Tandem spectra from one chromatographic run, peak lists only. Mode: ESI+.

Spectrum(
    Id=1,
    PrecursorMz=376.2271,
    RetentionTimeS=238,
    mz_values=[104.056, 110.074, 120.085, 121.064, 124.116, 135.046, 144.085, 146.060, 146.099, 151.041, 161.102, 169.136, 172.119, 173.115, 177.053, 179.009, 181.009, 183.152, 185.103, 205.082, 214.111, 217.138, 218.132, 239.099, 241.062, 244.103, 248.078, 252.182, 263.144, 280.106, 297.166, 303.044, 319.177, 329.188, 329.217, 335.174],
    intensity_values=[18, 20, 31, 17, 25, 26, 17, 22, 25, 24, 17, 17, 64, 17, 17, 19, 19, 17, 25, 20, 19, 55, 27, 17, 17, 24, 17, 17, 100, 18, 20, 18, 20, 18, 19, 32]
)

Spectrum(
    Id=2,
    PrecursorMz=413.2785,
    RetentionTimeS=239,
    mz_values=[98.978, 117.071, 120.083, 132.103, 136.078, 156.086, 157.134, 182.091, 183.149, 185.130, 200.135, 204.099, 207.044, 211.111, 213.115, 214.097, 218.117, 229.158, 231.093, 231.169, 237.124, 249.156, 257.082, 287.160, 290.094, 309.180, 310.119, 313.271, 331.217, 351.223, 354.172, 371.244, 376.128, 382.318, 395.160, 397.126],
    intensity_values=[7, 6, 16, 6, 10, 10, 26, 6, 10, 10, 6, 7, 6, 7, 7, 6, 6, 100, 6, 7, 6, 7, 9, 7, 7, 8, 7, 6, 6, 7, 8, 7, 9, 8, 7, 9]
)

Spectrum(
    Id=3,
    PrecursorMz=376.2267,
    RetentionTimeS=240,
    mz_values=[50.990, 104.054, 105.058, 111.049, 120.083, 129.075, 133.071, 136.081, 143.118, 146.060, 150.073, 167.055, 169.110, 169.135, 172.119, 188.072, 201.059, 203.029, 205.102, 209.092, 211.148, 217.138, 231.065, 240.106, 242.139, 248.018, 251.107, 263.142, 295.140, 303.189, 317.110, 318.187, 331.217, 336.186, 366.183, 374.164],
    intensity_values=[19, 23, 17, 17, 20, 25, 16, 29, 25, 35, 17, 18, 18, 23, 30, 38, 16, 17, 22, 17, 17, 50, 17, 17, 27, 16, 16, 100, 17, 17, 22, 19, 25, 17, 16, 25]
)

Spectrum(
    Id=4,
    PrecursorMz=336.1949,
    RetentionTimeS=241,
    mz_values=[65.940, 106.069, 120.082, 132.049, 136.080, 142.076, 143.013, 143.119, 144.125, 147.061, 156.079, 156.986, 164.072, 165.018, 166.086, 167.084, 167.140, 177.105, 179.116, 192.076, 203.048, 203.087, 206.118, 219.956, 229.100, 231.135, 232.125, 237.023, 244.070, 252.113, 255.106, 267.127, 271.102, 275.135, 313.201, 319.105],
    intensity_values=[9, 10, 100, 9, 12, 13, 9, 77, 18, 11, 10, 9, 9, 9, 23, 10, 11, 21, 9, 10, 9, 9, 14, 10, 12, 10, 17, 9, 9, 9, 21, 10, 17, 11, 11, 10]
)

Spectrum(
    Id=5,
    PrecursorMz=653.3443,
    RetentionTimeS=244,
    mz_values=[99.046, 111.903, 130.073, 138.140, 154.120, 155.073, 159.083, 166.085, 205.101, 215.144, 245.012, 245.049, 250.107, 280.130, 293.129, 304.118, 304.163, 304.197, 313.170, 319.234, 335.116, 355.107, 365.085, 381.188, 403.163, 427.260, 470.141, 470.202, 477.714, 477.784, 523.939, 532.101, 613.333, 629.646, 634.442, 653.345],
    intensity_values=[1, 1, 1, 1, 1, 2, 1, 1, 1, 2, 2, 1, 1, 3, 1, 1, 2, 2, 1, 1, 1, 1, 1, 1, 1, 1, 2, 1, 1, 1, 1, 1, 1, 1, 2, 100]
)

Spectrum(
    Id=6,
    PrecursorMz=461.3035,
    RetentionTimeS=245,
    mz_values=[120.084, 121.108, 130.067, 137.092, 139.043, 140.072, 164.072, 184.069, 187.114, 211.112, 215.143, 263.141, 264.146, 265.130, 267.130, 270.045, 271.111, 305.193, 307.109, 310.143, 331.180, 332.219, 333.236, 339.205, 341.230, 346.164, 348.279, 364.223, 397.284, 415.299, 417.306, 444.311, 445.326, 446.322, 459.286, 461.307],
    intensity_values=[18, 16, 26, 15, 17, 18, 18, 22, 34, 14, 20, 36, 18, 16, 16, 15, 17, 16, 16, 15, 15, 24, 17, 17, 17, 15, 15, 17, 21, 52, 18, 35, 21, 17, 19, 100]
)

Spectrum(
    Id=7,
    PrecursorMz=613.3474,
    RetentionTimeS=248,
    mz_values=[109.860, 110.076, 131.085, 141.104, 150.057, 161.054, 176.078, 205.092, 229.102, 229.157, 240.139, 273.085, 311.194, 333.015, 343.123, 347.196, 348.119, 357.126, 364.110, 371.257, 385.476, 386.722, 387.066, 396.073, 433.143, 440.488, 451.427, 482.570, 496.188, 592.187, 592.385, 594.235, 610.321, 611.236, 611.289, 613.346],
    intensity_values=[4, 5, 3, 5, 3, 4, 4, 5, 4, 5, 4, 4, 4, 4, 4, 5, 4, 4, 3, 4, 3, 4, 4, 4, 4, 3, 3, 4, 3, 4, 4, 3, 4, 5, 4, 100]
)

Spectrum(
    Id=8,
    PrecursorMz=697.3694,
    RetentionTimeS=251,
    mz_values=[123.058, 178.120, 198.993, 205.092, 227.105, 288.161, 289.088, 303.186, 313.208, 322.130, 343.200, 349.144, 349.177, 357.055, 365.132, 375.932, 377.212, 414.076, 423.047, 426.115, 436.837, 437.108, 440.188, 448.152, 451.098, 457.177, 469.064, 474.046, 483.899, 486.167, 499.662, 511.546, 572.251, 577.493, 695.311, 697.372],
    intensity_values=[2, 1, 2, 2, 2, 2, 2, 2, 2, 1, 2, 2, 1, 2, 1, 1, 2, 2, 2, 1, 2, 1, 1, 2, 1, 2, 1, 2, 1, 2, 2, 2, 3, 2, 2, 100]
)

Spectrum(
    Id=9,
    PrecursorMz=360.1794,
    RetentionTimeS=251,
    mz_values=[107.078, 120.056, 120.083, 131.070, 157.088, 160.089, 163.046, 164.067, 165.000, 167.068, 169.078, 171.067, 173.087, 180.089, 199.100, 199.182, 201.097, 215.116, 220.095, 244.053, 244.135, 245.187, 250.022, 253.162, 275.111, 275.159, 281.089, 302.805, 319.195, 321.127, 335.668, 351.030, 357.680, 358.246, 360.174],
    intensity_values=[44, 31, 65, 33, 36, 55, 32, 30, 31, 45, 32, 32, 30, 31, 30, 49, 30, 34, 32, 47, 47, 100, 30, 31, 37, 31, 47, 30, 31, 47, 35, 31, 30, 51, 66]
)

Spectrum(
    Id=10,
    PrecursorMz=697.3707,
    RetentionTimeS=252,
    mz_values=[113.080, 120.084, 143.073, 158.139, 159.093, 170.087, 215.183, 226.164, 231.021, 233.083, 269.104, 301.127, 314.032, 337.035, 352.085, 360.240, 370.051, 400.272, 402.182, 433.032, 439.280, 457.259, 470.280, 497.288, 497.603, 503.781, 520.229, 579.033, 587.535, 595.934, 598.431, 633.358, 635.456, 689.777, 694.329, 697.372],
    intensity_values=[2, 2, 2, 2, 2, 2, 2, 2, 2, 2, 2, 2, 2, 2, 2, 2, 2, 2, 2, 2, 2, 2, 2, 2, 2, 2, 2, 2, 2, 2, 2, 2, 2, 2, 3, 100]
)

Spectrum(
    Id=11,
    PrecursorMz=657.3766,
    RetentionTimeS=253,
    mz_values=[139.041, 161.004, 168.094, 170.064, 177.048, 184.158, 187.075, 187.114, 187.913, 209.132, 215.140, 229.156, 231.120, 260.123, 260.152, 304.121, 308.149, 312.064, 314.902, 319.114, 330.197, 332.156, 345.218, 383.100, 416.020, 429.219, 447.391, 463.541, 475.150, 489.755, 528.284, 532.446, 603.577, 654.351, 655.431, 657.376],
    intensity_values=[2, 2, 1, 1, 1, 2, 2, 2, 1, 2, 2, 2, 1, 1, 2, 1, 2, 2, 2, 2, 2, 2, 2, 1, 1, 2, 1, 2, 1, 2, 2, 2, 1, 3, 2, 100]
)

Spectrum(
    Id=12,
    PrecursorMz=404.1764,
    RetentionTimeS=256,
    mz_values=[132.084, 135.044, 147.080, 149.063, 150.066, 158.089, 159.095, 160.093, 163.042, 165.054, 170.090, 177.057, 187.088, 193.053, 201.106, 205.052, 207.073, 213.140, 215.093, 225.054, 229.097, 238.117, 246.128, 248.095, 250.110, 251.111, 257.964, 258.165, 270.111, 277.120, 306.122, 318.132, 338.113, 341.110, 384.175, 386.168],
    intensity_values=[28, 16, 14, 100, 19, 38, 37, 14, 14, 25, 14, 78, 17, 17, 19, 78, 23, 19, 15, 14, 19, 15, 36, 14, 41, 18, 14, 14, 15, 14, 15, 15, 15, 14, 14, 17]
)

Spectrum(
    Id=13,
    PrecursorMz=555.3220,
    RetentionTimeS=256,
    mz_values=[129.104, 156.081, 166.086, 171.119, 199.110, 199.182, 200.145, 212.043, 215.145, 217.121, 227.179, 228.137, 229.157, 230.162, 238.117, 240.101, 247.144, 262.126, 283.153, 284.208, 303.173, 309.064, 328.232, 329.157, 329.185, 330.211, 331.223, 348.106, 360.252, 399.957, 401.662, 415.356, 419.108, 540.201, 541.279, 553.359],
    intensity_values=[11, 6, 7, 7, 7, 35, 14, 6, 13, 13, 12, 8, 100, 15, 6, 7, 8, 6, 6, 6, 7, 8, 9, 6, 8, 14, 7, 6, 6, 6, 6, 6, 7, 8, 6, 8]
)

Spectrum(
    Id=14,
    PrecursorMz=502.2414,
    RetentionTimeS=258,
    mz_values=[94.068, 104.056, 112.030, 123.052, 136.078, 140.079, 144.086, 156.146, 159.126, 164.075, 166.089, 185.167, 196.108, 215.015, 229.158, 230.166, 236.137, 239.151, 243.172, 250.114, 256.078, 257.063, 276.057, 277.152, 279.140, 291.123, 309.151, 310.161, 321.145, 345.046, 363.193, 386.216, 421.672, 442.257, 486.222, 500.294],
    intensity_values=[9, 9, 9, 8, 21, 8, 7, 9, 13, 8, 7, 15, 7, 9, 100, 16, 9, 8, 13, 8, 8, 21, 8, 12, 8, 8, 23, 18, 9, 8, 8, 9, 8, 10, 8, 13]
)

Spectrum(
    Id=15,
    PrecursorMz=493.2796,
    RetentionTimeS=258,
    mz_values=[106.032, 109.106, 120.082, 155.114, 159.096, 177.154, 180.087, 180.113, 187.121, 199.153, 219.153, 223.060, 224.014, 227.110, 234.139, 235.110, 238.146, 263.141, 310.174, 314.156, 331.218, 338.654, 342.260, 343.196, 347.131, 351.213, 368.267, 369.267, 395.275, 414.256, 414.293, 415.255, 457.245, 465.851, 475.269, 476.269],
    intensity_values=[10, 10, 22, 17, 17, 11, 10, 11, 12, 11, 13, 11, 11, 10, 14, 13, 10, 24, 13, 11, 11, 10, 12, 10, 14, 12, 12, 14, 18, 13, 11, 14, 15, 13, 100, 39]
)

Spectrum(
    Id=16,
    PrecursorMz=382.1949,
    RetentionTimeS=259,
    mz_values=[103.054, 120.083, 132.991, 144.050, 151.078, 156.079, 160.017, 166.087, 167.091, 175.041, 178.070, 180.100, 183.148, 191.120, 192.125, 197.104, 204.104, 204.892, 205.132, 211.026, 260.048, 266.105, 292.172, 295.197, 305.132, 305.161, 306.228, 308.122, 313.212, 315.147, 331.216, 350.194, 360.253, 373.674, 379.677, 382.195],
    intensity_values=[12, 100, 10, 9, 10, 9, 9, 12, 9, 8, 9, 11, 17, 32, 11, 9, 9, 13, 9, 9, 9, 9, 8, 9, 9, 9, 9, 11, 8, 9, 10, 11, 10, 9, 13, 36]
)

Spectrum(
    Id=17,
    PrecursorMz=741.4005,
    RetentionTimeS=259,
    mz_values=[125.065, 135.053, 136.078, 163.039, 185.126, 205.102, 288.129, 289.108, 299.151, 322.736, 326.163, 343.198, 354.148, 357.225, 363.080, 370.087, 376.161, 394.254, 409.121, 417.661, 427.173, 435.094, 436.179, 439.261, 453.087, 453.133, 482.590, 489.192, 513.222, 529.146, 557.734, 561.147, 563.188, 651.863, 675.960, 741.400],
    intensity_values=[2, 2, 3, 2, 3, 3, 3, 2, 2, 2, 3, 2, 2, 3, 3, 5, 2, 2, 3, 3, 2, 3, 2, 3, 3, 2, 2, 3, 3, 2, 2, 3, 2, 3, 3, 100]
)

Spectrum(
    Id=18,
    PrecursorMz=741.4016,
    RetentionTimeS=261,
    mz_values=[120.072, 133.037, 153.130, 218.080, 221.156, 233.177, 238.096, 240.075, 241.050, 245.125, 247.152, 263.088, 265.146, 298.048, 323.100, 339.035, 370.209, 375.231, 385.131, 386.220, 391.158, 395.253, 403.105, 427.270, 436.162, 444.680, 473.122, 495.562, 497.028, 499.202, 532.268, 567.219, 568.355, 609.821, 678.831, 741.396],
    intensity_values=[7, 7, 7, 7, 7, 8, 8, 7, 7, 7, 7, 7, 8, 7, 8, 7, 8, 7, 8, 8, 8, 7, 8, 7, 8, 7, 9, 7, 8, 7, 9, 7, 9, 7, 8, 100]
)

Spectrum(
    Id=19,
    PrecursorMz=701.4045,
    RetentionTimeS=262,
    mz_values=[99.045, 124.137, 133.097, 145.051, 213.124, 215.140, 217.125, 233.159, 244.126, 261.174, 288.159, 289.115, 299.079, 311.119, 315.111, 351.657, 353.208, 354.975, 363.103, 372.219, 375.144, 396.665, 406.171, 448.983, 473.256, 482.197, 513.191, 526.223, 580.375, 657.327, 657.376, 659.304, 682.233, 698.392, 699.357, 701.407],
    intensity_values=[6, 7, 7, 7, 7, 16, 7, 7, 6, 6, 7, 7, 7, 6, 8, 8, 6, 8, 7, 7, 8, 7, 6, 6, 7, 7, 6, 11, 7, 7, 7, 7, 8, 7, 11, 100]
)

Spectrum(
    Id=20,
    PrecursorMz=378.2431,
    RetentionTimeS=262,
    mz_values=[91.055, 103.056, 108.027, 113.078, 120.083, 121.086, 124.091, 128.030, 133.069, 136.077, 136.099, 137.061, 140.138, 141.057, 155.067, 160.095, 171.104, 180.068, 183.119, 188.118, 218.080, 219.152, 220.159, 229.164, 233.079, 233.226, 236.085, 238.050, 247.149, 256.040, 268.080, 295.347, 308.132, 309.071, 319.089, 357.222],
    intensity_values=[5, 5, 4, 4, 100, 11, 4, 5, 5, 8, 6, 5, 4, 5, 4, 4, 5, 5, 8, 4, 7, 35, 6, 7, 5, 4, 5, 4, 7, 4, 5, 5, 6, 4, 5, 4]
)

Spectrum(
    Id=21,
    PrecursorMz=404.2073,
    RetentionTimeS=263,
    mz_values=[107.061, 115.049, 120.079, 121.065, 123.065, 126.098, 132.085, 149.063, 159.094, 160.100, 171.048, 175.044, 177.110, 178.092, 187.038, 189.077, 193.075, 204.091, 205.067, 206.000, 209.098, 212.116, 214.127, 230.084, 239.088, 248.059, 250.105, 253.070, 253.996, 269.116, 295.139, 331.182, 341.194, 356.216, 402.186, 404.208],
    intensity_values=[20, 26, 33, 26, 26, 27, 18, 25, 48, 23, 21, 18, 28, 19, 19, 18, 31, 19, 20, 18, 22, 22, 22, 18, 18, 20, 22, 20, 18, 30, 20, 21, 23, 19, 25, 100]
)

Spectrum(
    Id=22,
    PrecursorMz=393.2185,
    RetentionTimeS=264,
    mz_values=[112.091, 120.082, 123.043, 130.062, 136.081, 143.066, 145.023, 149.063, 150.117, 175.061, 176.103, 180.100, 195.089, 199.182, 241.082, 255.120, 258.140, 261.124, 263.043, 263.086, 271.126, 272.040, 303.156, 303.189, 305.162, 307.136, 309.153, 311.172, 329.175, 341.194, 347.185, 349.196, 375.200, 391.165, 391.203, 393.213],
    intensity_values=[45, 39, 39, 39, 33, 32, 36, 35, 34, 32, 38, 60, 33, 37, 32, 32, 36, 42, 33, 40, 57, 34, 41, 54, 32, 32, 40, 39, 35, 33, 89, 56, 39, 35, 61, 100]
)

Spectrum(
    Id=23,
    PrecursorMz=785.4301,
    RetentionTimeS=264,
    mz_values=[113.063, 144.081, 158.094, 177.058, 183.092, 210.097, 227.150, 229.122, 275.173, 289.085, 313.135, 345.157, 358.673, 371.108, 372.174, 381.077, 413.734, 422.689, 432.992, 435.461, 435.963, 449.101, 460.248, 497.223, 504.148, 511.683, 526.123, 557.523, 558.359, 559.670, 568.076, 615.105, 617.137, 753.235, 783.299, 785.427],
    intensity_values=[2, 2, 2, 2, 2, 2, 2, 2, 2, 2, 2, 2, 2, 2, 2, 2, 2, 2, 2, 2, 2, 2, 2, 2, 2, 2, 2, 2, 2, 2, 2, 2, 2, 2, 2, 100]
)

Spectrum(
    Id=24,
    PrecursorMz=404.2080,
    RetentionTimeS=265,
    mz_values=[48.067, 99.057, 102.064, 108.083, 119.020, 120.085, 133.090, 136.076, 149.065, 155.084, 159.088, 163.043, 166.057, 175.128, 177.058, 209.208, 215.131, 232.089, 233.077, 262.133, 287.147, 302.129, 303.143, 324.181, 331.185, 343.189, 347.172, 359.255, 370.140, 379.174, 381.210, 386.128, 401.691, 402.166, 402.207, 404.210],
    intensity_values=[17, 19, 19, 20, 17, 25, 33, 49, 36, 20, 17, 22, 17, 24, 18, 17, 20, 18, 24, 22, 17, 23, 21, 17, 21, 25, 20, 21, 19, 19, 17, 25, 17, 22, 27, 100]
)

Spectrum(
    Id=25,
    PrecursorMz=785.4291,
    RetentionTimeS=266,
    mz_values=[90.990, 148.064, 155.077, 167.091, 190.059, 200.235, 226.072, 229.113, 231.061, 243.124, 250.190, 253.103, 263.134, 314.258, 353.149, 415.165, 436.220, 443.164, 446.140, 446.195, 455.113, 456.151, 490.016, 499.708, 509.285, 511.135, 523.091, 534.527, 603.930, 626.734, 652.335, 690.220, 700.368, 782.298, 783.359, 785.427],
    intensity_values=[4, 3, 3, 4, 4, 4, 4, 3, 4, 3, 3, 4, 4, 4, 3, 4, 3, 5, 4, 4, 4, 5, 4, 4, 3, 3, 3, 5, 3, 4, 4, 5, 5, 6, 5, 100]
)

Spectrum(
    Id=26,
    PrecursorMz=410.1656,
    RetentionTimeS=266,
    mz_values=[87.961, 104.054, 120.085, 150.064, 163.086, 170.062, 215.149, 217.097, 231.061, 235.054, 242.087, 263.995, 265.046, 272.096, 273.097, 274.109, 285.108, 295.184, 307.086, 329.173, 334.105, 340.237, 341.240, 344.164, 349.212, 362.217, 363.250, 374.151, 381.193, 389.010, 392.157, 407.117, 408.177, 408.206, 408.241, 410.165],
    intensity_values=[13, 18, 39, 12, 13, 12, 15, 16, 13, 18, 13, 13, 11, 17, 18, 12, 21, 13, 13, 13, 14, 11, 12, 12, 15, 12, 15, 12, 18, 12, 41, 11, 13, 14, 14, 100]
)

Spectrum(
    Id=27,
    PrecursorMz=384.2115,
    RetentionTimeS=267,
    mz_values=[99.049, 110.079, 120.084, 144.079, 145.075, 146.121, 146.903, 150.032, 152.071, 156.106, 159.101, 161.065, 181.086, 185.129, 203.106, 205.121, 207.071, 210.114, 213.133, 226.135, 233.070, 238.145, 240.124, 245.069, 256.021, 257.156, 262.144, 263.047, 314.184, 322.130, 331.220, 343.110, 381.205, 382.167, 382.199, 384.210],
    intensity_values=[49, 93, 55, 43, 45, 44, 44, 43, 77, 44, 78, 100, 47, 46, 55, 53, 42, 45, 72, 43, 64, 49, 52, 42, 45, 52, 46, 42, 49, 45, 71, 46, 63, 68, 99, 85]
)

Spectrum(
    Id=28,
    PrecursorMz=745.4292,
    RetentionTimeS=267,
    mz_values=[95.046, 136.078, 155.074, 173.134, 179.138, 181.110, 183.114, 201.164, 203.114, 247.124, 255.185, 269.191, 277.092, 281.210, 286.179, 306.171, 395.138, 402.199, 410.143, 426.281, 428.154, 458.114, 459.809, 460.116, 465.063, 486.151, 492.686, 513.240, 525.252, 557.213, 563.225, 571.307, 665.961, 684.306, 742.432, 745.431],
    intensity_values=[4, 5, 8, 5, 4, 4, 5, 5, 4, 5, 5, 4, 5, 4, 4, 4, 4, 4, 4, 4, 4, 6, 5, 4, 5, 5, 4, 6, 4, 4, 4, 5, 4, 5, 5, 100]
)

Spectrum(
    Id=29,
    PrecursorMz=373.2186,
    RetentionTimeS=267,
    mz_values=[113.095, 119.052, 120.081, 143.130, 144.076, 145.106, 159.094, 169.138, 177.141, 188.095, 189.053, 189.100, 191.077, 193.094, 198.128, 199.116, 200.074, 218.154, 223.848, 224.065, 242.205, 260.214, 263.098, 272.131, 286.004, 287.161, 289.142, 293.134, 312.154, 327.075, 335.187, 340.255, 358.240, 365.146, 371.078, 371.202],
    intensity_values=[54, 57, 66, 50, 97, 46, 67, 47, 43, 45, 57, 43, 43, 42, 50, 43, 42, 50, 42, 43, 71, 43, 44, 73, 46, 51, 54, 44, 46, 45, 43, 46, 67, 49, 57, 100]
)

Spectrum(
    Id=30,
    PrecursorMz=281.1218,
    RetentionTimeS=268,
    mz_values=[95.082, 100.937, 103.055, 107.052, 117.057, 120.083, 123.048, 126.089, 130.986, 133.069, 143.995, 145.068, 148.011, 149.025, 152.065, 159.086, 161.065, 163.110, 170.046, 171.080, 177.083, 186.209, 191.099, 196.094, 205.037, 216.899, 226.123, 233.062, 234.107, 237.107, 248.094, 249.103, 257.145, 263.114, 264.070, 265.257],
    intensity_values=[12, 13, 27, 52, 12, 100, 11, 12, 12, 18, 11, 15, 10, 24, 11, 17, 37, 12, 12, 11, 12, 11, 14, 12, 11, 12, 11, 12, 11, 11, 13, 10, 12, 16, 14, 15]
)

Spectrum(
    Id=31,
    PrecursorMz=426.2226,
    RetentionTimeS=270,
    mz_values=[103.083, 109.031, 120.086, 124.086, 127.082, 129.054, 130.069, 143.114, 145.025, 173.083, 177.120, 188.072, 200.070, 201.810, 205.091, 210.115, 243.125, 284.126, 295.115, 304.139, 313.224, 313.927, 347.168, 355.155, 362.168, 385.223, 391.208, 407.209, 423.209, 426.221],
    intensity_values=[5, 5, 9, 5, 5, 6, 5, 7, 5, 6, 5, 6, 5, 5, 5, 15, 5, 5, 6, 8, 5, 5, 8, 5, 7, 5, 10, 5, 6, 100]
)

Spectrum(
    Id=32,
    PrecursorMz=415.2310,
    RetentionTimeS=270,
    mz_values=[99.049, 120.085, 129.059, 130.072, 132.085, 133.065, 140.045, 143.122, 144.080, 159.095, 171.118, 174.099, 177.115, 187.090, 200.100, 213.141, 228.135, 250.122, 258.165, 286.161, 287.158, 301.162, 312.090, 319.676, 331.171, 331.209, 347.171, 349.188, 362.183, 375.205, 391.198, 391.268, 392.192, 393.220, 394.225, 413.249],
    intensity_values=[41, 39, 23, 27, 21, 22, 24, 32, 39, 100, 27, 21, 29, 37, 20, 19, 24, 19, 31, 20, 26, 35, 20, 18, 37, 36, 29, 45, 19, 24, 51, 21, 21, 32, 18, 23]
)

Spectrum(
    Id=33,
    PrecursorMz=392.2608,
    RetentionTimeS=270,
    mz_values=[91.060, 96.084, 108.110, 110.076, 120.083, 121.086, 130.070, 142.034, 144.082, 147.081, 149.026, 159.092, 161.085, 164.070, 166.090, 180.103, 183.122, 184.078, 195.047, 199.183, 199.218, 217.113, 233.169, 242.111, 243.085, 247.161, 272.164, 279.175, 286.158, 309.154, 309.218, 323.086, 325.146, 349.654, 390.173, 390.235],
    intensity_values=[8, 8, 8, 15, 100, 13, 8, 8, 8, 8, 8, 9, 8, 7, 13, 10, 8, 7, 8, 29, 11, 9, 22, 8, 8, 8, 7, 19, 8, 9, 7, 8, 9, 8, 10, 9]
)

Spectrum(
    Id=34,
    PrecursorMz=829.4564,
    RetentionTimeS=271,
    mz_values=[127.093, 129.100, 155.071, 199.114, 204.104, 213.153, 261.132, 289.210, 304.081, 317.211, 330.145, 339.119, 346.173, 393.227, 404.103, 417.080, 429.199, 433.104, 447.287, 447.413, 473.407, 495.183, 495.217, 507.524, 557.264, 576.693, 583.064, 590.148, 608.148, 629.185, 632.325, 633.275, 648.492, 693.462, 761.654, 829.454],
    intensity_values=[5, 8, 8, 6, 6, 5, 5, 5, 5, 5, 6, 5, 5, 5, 5, 5, 6, 5, 5, 6, 5, 5, 7, 5, 5, 5, 5, 5, 5, 5, 5, 7, 6, 5, 5, 100]
)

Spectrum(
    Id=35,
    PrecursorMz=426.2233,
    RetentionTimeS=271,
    mz_values=[110.074, 120.085, 138.094, 141.081, 157.156, 157.872, 165.057, 166.091, 174.101, 185.136, 200.990, 210.117, 210.146, 217.144, 227.074, 240.054, 247.087, 253.038, 254.176, 275.028, 281.098, 282.709, 293.805, 297.973, 304.141, 309.148, 327.287, 331.179, 347.167, 355.214, 393.709, 401.195, 423.214, 424.209, 424.313, 426.223],
    intensity_values=[19, 25, 12, 12, 13, 12, 12, 18, 11, 17, 12, 21, 12, 12, 14, 13, 18, 13, 13, 12, 13, 12, 12, 16, 20, 12, 12, 12, 12, 12, 13, 21, 14, 15, 12, 100]
)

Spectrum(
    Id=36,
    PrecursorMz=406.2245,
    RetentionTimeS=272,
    mz_values=[95.062, 102.066, 111.045, 120.084, 128.120, 130.938, 133.085, 149.082, 155.075, 158.086, 159.097, 167.085, 170.092, 177.117, 186.152, 192.167, 207.053, 213.129, 229.127, 230.074, 232.098, 238.090, 247.104, 249.094, 249.127, 263.018, 270.105, 280.134, 301.090, 301.131, 317.987, 318.150, 319.101, 403.720, 404.272, 406.225],
    intensity_values=[7, 7, 11, 9, 7, 7, 17, 7, 9, 9, 11, 7, 9, 13, 9, 7, 10, 8, 9, 10, 8, 7, 10, 7, 9, 7, 8, 8, 8, 8, 8, 8, 8, 11, 10, 100]
)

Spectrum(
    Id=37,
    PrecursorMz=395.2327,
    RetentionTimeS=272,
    mz_values=[95.089, 98.062, 113.116, 120.084, 121.084, 126.098, 136.080, 141.104, 170.067, 170.995, 177.116, 179.103, 180.104, 185.104, 187.146, 188.102, 198.092, 204.087, 212.115, 215.147, 221.140, 233.166, 240.140, 271.004, 271.131, 272.135, 273.136, 295.144, 302.149, 309.143, 329.181, 330.189, 331.230, 347.191, 349.182, 393.219],
    intensity_values=[8, 8, 7, 10, 13, 12, 7, 10, 9, 7, 9, 8, 15, 11, 7, 7, 14, 7, 13, 15, 10, 7, 7, 8, 8, 100, 17, 9, 10, 8, 9, 8, 10, 12, 10, 9]
)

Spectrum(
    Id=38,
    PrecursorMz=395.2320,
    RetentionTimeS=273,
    mz_values=[97.052, 117.059, 120.084, 124.978, 141.111, 144.079, 150.094, 151.996, 153.044, 159.052, 159.123, 179.120, 180.104, 190.100, 209.168, 212.111, 230.068, 240.145, 247.074, 255.103, 257.142, 271.123, 272.133, 273.135, 285.186, 295.149, 296.037, 309.154, 311.184, 329.185, 332.135, 341.136, 348.193, 355.080, 355.203, 393.199],
    intensity_values=[8, 8, 23, 9, 9, 15, 8, 8, 8, 8, 11, 7, 23, 8, 11, 10, 9, 7, 10, 8, 11, 8, 100, 14, 9, 13, 8, 10, 13, 12, 9, 9, 8, 8, 8, 9]
)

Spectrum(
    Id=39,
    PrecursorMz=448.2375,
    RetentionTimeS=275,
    mz_values=[110.073, 116.076, 120.086, 130.068, 133.090, 149.064, 156.077, 164.063, 173.129, 176.071, 180.108, 201.121, 202.079, 206.086, 233.071, 233.173, 245.189, 270.979, 282.687, 305.166, 306.164, 309.082, 314.160, 331.236, 333.210, 341.239, 356.929, 391.207, 392.126, 393.216, 432.187, 435.217, 437.236, 444.191, 445.728, 448.236],
    intensity_values=[5, 5, 18, 6, 6, 7, 5, 5, 9, 6, 8, 5, 5, 5, 5, 14, 5, 5, 5, 8, 6, 5, 5, 7, 6, 6, 5, 6, 5, 5, 5, 8, 7, 6, 8, 100]
)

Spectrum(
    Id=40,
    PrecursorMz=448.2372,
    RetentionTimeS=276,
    mz_values=[99.047, 116.100, 119.007, 120.086, 130.069, 132.092, 145.035, 147.046, 157.100, 159.095, 170.064, 216.087, 219.077, 229.136, 234.214, 255.150, 261.136, 270.119, 271.061, 287.745, 292.147, 309.149, 312.145, 321.136, 322.223, 331.176, 347.168, 349.185, 369.125, 391.215, 393.217, 423.713, 435.232, 445.721, 446.328, 448.236],
    intensity_values=[10, 8, 9, 12, 8, 10, 9, 8, 11, 11, 12, 9, 8, 9, 8, 12, 11, 13, 8, 9, 8, 13, 10, 13, 9, 10, 11, 18, 8, 12, 13, 13, 13, 9, 10, 100]
)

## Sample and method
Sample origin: Homo sapiens
Instrument: maXis
Study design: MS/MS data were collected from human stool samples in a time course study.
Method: maXis instrument, MS/MS
Material: stool
Project: Human Stool Study from Human Stool
